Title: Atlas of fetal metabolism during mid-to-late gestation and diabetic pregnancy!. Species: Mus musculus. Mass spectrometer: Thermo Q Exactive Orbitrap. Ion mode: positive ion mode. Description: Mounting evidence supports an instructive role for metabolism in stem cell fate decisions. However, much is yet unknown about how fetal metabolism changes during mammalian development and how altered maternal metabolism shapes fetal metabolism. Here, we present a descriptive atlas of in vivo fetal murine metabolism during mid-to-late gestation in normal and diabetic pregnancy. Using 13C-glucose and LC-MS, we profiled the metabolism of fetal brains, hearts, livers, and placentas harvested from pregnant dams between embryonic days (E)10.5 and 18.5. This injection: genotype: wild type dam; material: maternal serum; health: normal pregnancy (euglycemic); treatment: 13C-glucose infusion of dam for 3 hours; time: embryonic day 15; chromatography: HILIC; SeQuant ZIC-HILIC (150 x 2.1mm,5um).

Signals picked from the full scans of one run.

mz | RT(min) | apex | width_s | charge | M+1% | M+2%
842.8002 | 16.40 | 1.5e5 | 23 | - | - | -
789.8181 | 16.40 | 1.4e5 | 17 | - | - | -
314.9013 | 16.40 | 1.1e5 | 17 | - | - | -
517.8629 | 16.40 | 1.1e5 | 13 | - | - | -
720.7726 | 16.40 | 1.0e5 | 20 | - | - | -
853.7913 | 16.40 | 1.0e5 | 23 | - | - | -
782.7720 | 16.40 | 9.7e4 | 20 | - | - | -
70.3156 | 16.40 | 9.1e4 | 20 | - | - | -
873.8003 | 16.40 | 8.5e4 | 20 | - | - | -
506.8719 | 16.40 | 8.2e4 | 20 | - | - | -
190.9533 | 16.40 | 8.1e4 | 23 | - | - | -
895.7811 | 16.40 | 8.1e4 | 20 | - | - | -
937.7730 | 16.40 | 8.0e4 | 23 | - | - | -
484.8933 | 16.40 | 7.9e4 | 27 | - | - | -
622.3558 | 16.40 | 7.8e4 | 17 | - | - | -
831.8091 | 16.40 | 7.7e4 | 23 | - | - | -
398.8836 | 16.40 | 7.5e4 | 17 | - | - | -
675.3374 | 16.40 | 7.3e4 | 13 | 2 | 49 | -
696.8170 | 16.40 | 7.1e4 | 20 | - | - | -
475.8721 | 16.40 | 6.9e4 | 13 | - | - | -
664.3468 | 16.40 | 6.6e4 | 17 | 2 | 59 | -
317.9146 | 16.40 | 6.6e4 | 13 | - | - | -
528.8542 | 16.40 | 6.5e4 | 17 | - | - | -
979.7645 | 16.40 | 6.3e4 | 23 | - | - | -
658.7713 | 16.40 | 6.2e4 | 17 | - | - | -
759.3196 | 16.40 | 6.1e4 | 17 | 2 | 75 | -
990.7540 | 16.40 | 6.1e4 | 23 | - | - | -
633.3470 | 16.40 | 5.9e4 | 13 | - | - | -
79.6469 | 16.40 | 5.9e4 | 13 | - | - | -
127.9692 | 16.40 | 5.3e4 | 20 | - | - | -
706.3374 | 16.40 | 5.3e4 | 13 | - | - | -
928.7535 | 16.40 | 5.1e4 | 17 | - | - | -
717.3286 | 16.40 | 5.0e4 | 17 | - | - | -
804.7537 | 16.40 | 5.0e4 | 20 | - | - | -
251.9433 | 16.40 | 4.8e4 | 16 | - | - | -
581.8357 | 16.40 | 4.7e4 | 20 | - | - | -
206.9426 | 16.40 | 4.6e4 | 57 | - | - | -
948.7621 | 16.40 | 4.3e4 | 23 | - | - | -
88.9781 | 16.40 | 4.2e4 | 17 | - | - | -
72.7580 | 16.40 | 3.8e4 | 13 | - | - | -
354.8944 | 16.40 | 3.6e4 | 13 | - | - | -
444.8712 | 16.40 | 3.5e4 | 10 | - | - | -
228.9504 | 16.40 | 3.4e4 | 57 | - | - | -
84.9633 | 16.40 | 3.3e4 | 20 | - | - | -
623.8268 | 16.40 | 3.3e4 | 20 | - | - | -
686.3280 | 16.40 | 3.2e4 | 17 | - | - | -
145.9796 | 16.40 | 2.9e4 | 20 | - | - | -
770.3104 | 16.40 | 2.9e4 | 13 | - | - | -
927.2834 | 16.40 | 2.8e4 | 23 | - | - | -
273.9512 | 16.40 | 2.7e4 | 13 | - | - | -
74.2286 | 16.40 | 2.7e4 | 13 | - | - | -
231.1155 | 16.40 | 1.8e4 | 289 | - | - | -
168.9682 | 16.46 | 2.8e5 | 13 | - | - | -
128.9492 | 16.46 | 2.5e5 | 23 | - | - | -
128.9624 | 16.46 | 2.2e5 | 20 | - | - | -
128.9468 | 16.46 | 1.5e5 | 27 | - | - | -
128.9436 | 16.46 | 1.5e5 | 26 | - | - | -
104.0083 | 16.46 | 8.3e4 | 27 | - | - | -
168.9356 | 16.46 | 8.0e4 | 23 | - | - | -
168.9177 | 16.46 | 7.4e4 | 30 | - | - | -
168.9333 | 16.46 | 6.2e4 | 20 | - | - | -
274.9617 | 16.46 | 5.7e4 | 16 | - | - | -
318.8794 | 16.46 | 4.5e4 | 17 | - | - | -
602.3466 | 16.46 | 3.3e4 | 20 | - | - | -
212.9683 | 16.46 | 2.4e4 | 20 | - | - | -
184.9607 | 16.46 | 2.3e4 | 47 | - | - | -
168.8861 | 16.51 | 2.6e5 | 16 | - | - | -
168.9545 | 16.51 | 1.5e5 | 20 | - | - | -
816.7827 | 16.51 | 1.4e5 | 16 | - | - | -
234.8202 | 16.51 | 1.0e5 | 23 | - | - | -
629.8405 | 16.51 | 8.3e4 | 16 | - | - | -
640.8317 | 16.51 | 8.1e4 | 13 | - | - | -
128.9742 | 16.51 | 7.7e4 | 20 | - | - | -
296.7790 | 16.51 | 6.3e4 | 20 | - | - | -
808.7962 | 16.51 | 6.0e4 | 10 | - | - | -
274.7869 | 16.51 | 5.2e4 | 20 | - | - | -
318.7459 | 16.51 | 3.6e4 | 20 | - | - | -
312.9059 | 16.51 | 3.3e4 | 23 | - | - | -
274.8128 | 16.51 | 3.1e4 | 20 | - | - | -
656.8036 | 16.51 | 2.0e4 | 23 | - | - | -
626.8370 | 16.57 | 2.9e5 | 13 | - | - | -
732.8005 | 16.57 | 2.6e5 | 16 | - | - | -
440.8365 | 16.57 | 2.3e5 | 16 | - | - | -
710.8189 | 16.57 | 2.2e5 | 16 | - | - | -
586.8187 | 16.57 | 1.9e5 | 16 | - | - | -
462.8182 | 16.57 | 1.8e5 | 13 | - | - | -
670.8005 | 16.57 | 1.5e5 | 16 | - | - | -
144.8800 | 16.57 | 1.5e5 | 36 | - | - | -
144.9073 | 16.57 | 1.4e5 | 16 | - | - | -
524.8185 | 16.57 | 1.4e5 | 13 | - | - | -
794.8005 | 16.57 | 1.2e5 | 13 | - | - | -
292.8810 | 16.57 | 1.1e5 | 16 | - | - | -
900.7651 | 16.57 | 1.1e5 | 13 | - | - | -
608.8001 | 16.57 | 9.4e4 | 13 | - | - | -
692.7825 | 16.57 | 8.2e4 | 16 | - | - | -
184.8518 | 16.57 | 4.8e4 | 23 | - | - | -
250.9323 | 16.57 | 4.4e4 | 36 | - | - | -
546.8007 | 16.57 | 4.2e4 | 13 | - | - | -
714.7657 | 16.57 | 4.2e4 | 13 | - | - | -
230.1392 | 16.57 | 1.9e4 | 46 | - | - | -
